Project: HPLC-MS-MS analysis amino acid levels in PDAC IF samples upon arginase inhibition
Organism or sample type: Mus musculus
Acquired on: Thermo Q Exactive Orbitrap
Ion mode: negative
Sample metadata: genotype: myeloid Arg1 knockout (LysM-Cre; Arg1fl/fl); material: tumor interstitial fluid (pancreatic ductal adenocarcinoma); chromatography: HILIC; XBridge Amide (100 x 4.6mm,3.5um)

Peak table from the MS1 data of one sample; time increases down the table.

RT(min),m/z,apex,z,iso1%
11.16,292.8992,1.6e4,-,-
11.16,130.0592,1.4e4,-,-
11.16,83.0142,1.4e4,-,-
11.16,304.2365,1.3e4,-,-
11.16,124.0074,1.2e4,-,-
11.19,238.9115,4.3e4,-,-
11.19,156.9842,3.6e4,-,-
11.19,294.9416,2.3e4,-,-
11.19,200.9857,2.1e4,-,-
11.19,296.9374,2.0e4,-,-
11.19,260.9523,1.8e4,-,-
11.19,170.9022,1.7e4,-,-
11.19,133.0558,1.2e4,-,-
11.19,186.0771,1.2e4,-,-
11.19,101.0356,1.2e4,-,-
11.22,236.9159,3.4e4,-,-
11.22,132.9544,2.5e4,-,-
11.22,136.1013,2.5e4,-,-
11.22,214.9222,2.2e4,-,-
11.22,141.0362,1.8e4,-,-
11.22,132.9002,1.3e4,-,-
11.22,229.9966,1.2e4,-,-
11.24,158.9930,1.5e5,-,-
11.24,176.9493,1.3e5,-,-
11.24,178.9450,1.3e5,-,-
11.24,89.0151,5.4e4,-,-
11.24,89.2008,4.6e4,-,-
11.24,89.0531,3.2e4,-,-
11.24,133.0101,2.6e4,-,-
11.24,88.9958,1.8e4,-,-
11.24,154.9952,1.8e4,-,-
11.24,177.9489,1.7e4,-,-
11.24,269.2484,1.6e4,-,-
11.24,240.9076,1.6e4,-,-
11.24,218.1113,1.4e4,-,-
11.24,86.0252,1.3e4,-,-
11.24,117.9758,1.2e4,-,-
11.24,128.0046,1.2e4,-,-
11.27,99.9714,3.6e4,-,-
11.27,133.0093,3.4e4,-,-
